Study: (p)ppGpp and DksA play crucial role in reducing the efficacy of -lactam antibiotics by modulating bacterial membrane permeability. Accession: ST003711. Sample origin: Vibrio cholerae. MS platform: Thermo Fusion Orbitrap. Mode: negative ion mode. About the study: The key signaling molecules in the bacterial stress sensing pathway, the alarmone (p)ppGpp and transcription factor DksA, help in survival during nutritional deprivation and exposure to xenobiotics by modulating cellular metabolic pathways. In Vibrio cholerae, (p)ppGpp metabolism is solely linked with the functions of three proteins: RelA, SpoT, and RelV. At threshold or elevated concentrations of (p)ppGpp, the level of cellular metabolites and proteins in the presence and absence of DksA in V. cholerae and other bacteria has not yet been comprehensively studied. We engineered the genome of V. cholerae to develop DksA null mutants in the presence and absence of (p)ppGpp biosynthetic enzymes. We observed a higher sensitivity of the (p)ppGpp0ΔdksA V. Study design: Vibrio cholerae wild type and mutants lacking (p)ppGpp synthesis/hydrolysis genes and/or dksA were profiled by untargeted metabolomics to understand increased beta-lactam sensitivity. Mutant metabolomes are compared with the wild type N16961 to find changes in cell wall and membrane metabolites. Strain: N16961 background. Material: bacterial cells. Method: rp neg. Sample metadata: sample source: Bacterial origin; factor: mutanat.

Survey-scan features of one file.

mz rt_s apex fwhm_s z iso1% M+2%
147.0120 249 3.8e3 9 - - -
363.8930 249 3.2e3 11 - - -
146.9876 249 3.0e3 14 - - -
127.0399 251 2.4e4 9 - - -
90.9928 251 1.4e4 14 - - -
365.8887 251 6.9e3 25 - - -
560.1454 253 2.7e4 9 - - -
462.0670 253 1.9e4 9 - - -
289.8857 253 7.3e3 165 - - -
537.9007 253 3.9e3 21 - - -
146.9828 253 3.3e3 14 - - -
303.8962 253 3.1e3 18 - - -
143.1076 253 2.7e3 12 - - -
301.9182 253 2.5e3 12 - - -
192.9288 254 2.6e4 21 - - -
615.1120 254 1.6e4 7 - - -
599.6469 254 1.3e4 9 - - -
468.5082 254 8.1e3 16 - - -
145.9416 254 5.4e3 35 - - -
227.9668 254 3.9e3 12 - - -
286.9084 254 3.5e3 27 - - -
617.2242 254 3.1e3 14 - - -
160.8926 254 3.0e3 9 - - -
442.0527 256 1.7e4 12 - - -
304.9141 256 5.1e3 14 - - -
155.0712 256 4.3e3 28 - - -
475.8376 256 4.1e3 25 - - -
188.8613 256 3.7e3 12 - - -
111.0086 256 3.3e3 14 - - -
155.8655 256 2.8e3 12 - - -
317.8305 258 1.5e4 136 - - -
186.8976 258 4.3e3 42 - - -
271.8350 258 3.2e3 19 - - -
268.8480 258 3.0e3 14 - - -
257.9549 258 2.4e3 16 - - -
633.1104 260 3.2e4 11 2 105 -
315.8335 260 2.2e4 124 - - -
621.1221 260 2.1e4 7 - - -
91.0144 260 1.3e4 14 - - -
185.8656 260 7.0e3 67 - - -
636.6220 260 6.3e3 7 - - -
651.0991 260 5.2e3 12 - - -
191.9308 260 3.5e3 32 - - -
340.8996 260 3.4e3 27 - - -
177.0404 262 5.1e3 112 - - -
136.8930 262 4.6e3 138 - - -
85.0293 262 4.0e3 55 - - -
102.9332 262 3.3e3 23 - - -
671.1487 263 2.2e4 9 - - -
594.6565 263 6.0e3 12 2 77 -
764.1732 265 5.5e3 7 - - -
365.8836 265 5.5e3 42 - - -
173.0455 265 5.3e3 39 - - -
91.2349 265 4.7e3 21 - - -
147.9700 265 3.9e3 18 - - -
610.6296 267 2.1e4 12 2 39 -
165.0321 267 1.9e4 5 - - -
90.7735 267 5.6e3 16 - - -
199.0976 267 4.7e3 16 - - -
168.9489 267 3.9e3 55 - - -
176.9603 267 3.4e3 12 - - -
155.0349 267 3.4e3 34 - - -
95.0249 267 3.1e3 12 - - -
587.6665 269 1.5e4 5 - - -
136.8629 269 8.9e3 21 - - -
146.9326 269 3.7e3 44 - - -
204.9246 269 3.2e3 18 - - -
523.1193 270 1.4e4 9 - - -
142.0508 270 7.8e3 207 - - -
219.8627 270 4.9e3 25 - - -
144.9432 270 4.1e3 53 - - -
402.9951 270 3.2e3 19 - - -
211.9145 270 2.9e3 11 - - -
819.0203 272 1.3e4 19 1 25 -
444.4674 272 1.2e4 9 - - -
159.8785 272 6.2e3 188 - - -
766.1083 272 5.2e3 14 - - -
442.5542 272 4.9e3 32 - - -
324.9428 272 3.7e3 57 - - -
125.0242 272 3.1e3 18 - - -
343.8673 272 2.9e3 23 - - -
215.8866 272 2.5e3 14 - - -
131.0348 274 3.1e4 12 - - -
287.0886 274 1.6e4 5 - - -
470.5632 274 1.2e4 7 - - -
418.5220 274 8.8e3 14 - - -
467.4701 274 4.5e3 11 - - -
424.8182 274 3.8e3 42 - - -
88.0120 274 3.8e3 30 - - -
281.8539 274 3.3e3 19 - - -
174.8288 274 3.2e3 12 - - -
316.1516 274 3.1e3 12 - - -
243.9471 274 2.9e3 12 - - -
179.0349 276 2.8e4 11 - - -
732.2601 276 1.9e4 7 - - -
443.8656 276 9.7e3 202 - - -
192.9589 276 6.5e3 80 - - -
199.8869 276 4.2e3 60 - - -
207.9761 276 4.2e3 73 - - -
118.9326 276 3.2e3 11 - - -
137.8989 276 3.1e3 21 - - -
450.1190 277 7.1e3 7 - - -
282.9410 277 4.8e3 32 - - -
158.0457 277 4.3e3 90 - - -
191.0136 277 4.2e3 28 - - -
191.0197 277 3.5e3 21 - - -
408.0086 277 3.3e3 16 - - -
159.9863 277 3.1e3 30 - - -
169.0505 277 3.1e3 7 - - -
132.8677 279 3.0e4 69 - - -
100.9334 279 2.9e4 88 - - -
195.8552 279 6.2e3 225 - - -
297.9008 279 4.2e3 19 - - -
110.9756 279 3.5e3 18 - - -
91.0548 279 3.3e3 30 - - -
123.0198 279 2.8e3 23 - - -
134.0470 281 3.0e4 11 - - -
602.6718 281 2.6e4 11 2 51 -
327.8594 281 7.4e3 98 - - -
365.8886 281 5.5e3 18 - - -
174.8288 281 5.4e3 11 - - -
262.9119 281 4.6e3 71 - - -
214.9534 281 3.8e3 50 - - -
303.8962 281 3.7e3 16 - - -
208.9366 283 8.0e3 51 - - -
94.9948 283 4.3e3 48 - - -
302.9911 283 4.2e3 25 - - -
330.8994 283 3.7e3 37 - - -
148.9389 283 3.5e3 14 - - -
222.9497 283 3.4e3 30 - - -
156.0301 283 3.0e3 35 - - -
128.8779 283 2.8e3 16 - - -
185.1183 283 2.4e3 12 - - -
587.9964 285 1.3e4 9 - - -
546.0760 285 1.3e4 11 2 44 -
365.8494 285 3.9e3 25 - - -
217.8502 285 3.4e3 21 - - -
327.1177 286 9.4e3 11 - - -
136.8629 286 9.2e3 21 - - -
633.2170 286 8.2e3 7 - - -
449.0605 286 6.4e3 12 - - -
235.9088 286 4.8e3 41 - - -
180.0335 286 2.9e3 12 - - -
475.8373 286 2.6e3 16 - - -
91.0132 288 1.4e4 7 - - -
187.0612 288 7.0e3 39 - - -
557.0669 288 5.3e3 7 - - -
525.1285 288 5.1e3 18 - - -
216.9372 288 4.9e3 97 - - -
357.8730 288 4.1e3 97 - - -
140.0352 288 3.9e3 14 - - -
605.8883 288 2.9e3 18 - - -
114.9897 290 8.1e3 122 - - -
440.8895 290 3.2e3 21 - - -
179.9811 290 3.0e3 19 - - -
91.2348 292 7.7e3 9 - - -
90.7729 292 7.2e3 28 - - -
172.8320 292 6.2e3 46 - - -
572.5314 292 6.1e3 19 - - -
188.8613 292 4.5e3 28 - - -
349.9121 292 3.8e3 23 - - -
85.0293 292 3.5e3 23 - - -
198.9364 293 5.4e3 122 - - -
433.8368 293 4.1e3 30 - - -
190.0179 293 4.0e3 32 - - -
528.8433 293 3.3e3 11 - - -
222.9499 295 4.6e3 9 - - -
174.8284 295 4.5e3 19 - - -
171.1026 295 4.2e3 55 - - -
135.0310 295 4.1e3 37 - - -
122.8940 295 3.4e3 12 - - -
730.2443 297 3.2e4 5 - - -
169.8336 297 6.5e3 28 - - -
297.9008 297 5.3e3 37 - - -
118.9924 297 5.0e3 103 - - -
344.9115 297 4.3e3 12 - - -
113.9261 297 4.3e3 46 - - -
146.9438 297 3.0e3 18 - - -
245.1144 299 7.2e3 11 - - -
99.0449 299 7.1e3 209 - - -
456.8615 299 4.1e3 12 - - -
181.9765 299 3.7e3 14 - - -
143.0348 300 1.0e4 191 - - -
511.7925 300 3.9e3 46 - - -
488.8285 300 3.6e3 12 - - -
90.7737 300 3.5e3 14 - - -
176.9604 300 3.5e3 23 - - -
227.9669 300 3.3e3 11 - - -
146.9317 300 3.1e3 14 - - -
139.0399 300 3.0e3 11 - - -
155.0712 302 6.2e3 46 - - -
296.8906 302 5.5e3 21 - - -
403.8788 302 4.2e3 27 - - -
475.8376 302 3.2e3 16 - - -
101.0242 304 3.3e4 14 - - -
134.0471 304 3.1e4 19 - - -
90.9954 304 1.0e4 16 - - -
311.9438 304 6.0e3 60 - - -
187.8735 304 3.8e3 35 - - -
204.9246 304 3.7e3 18 - - -
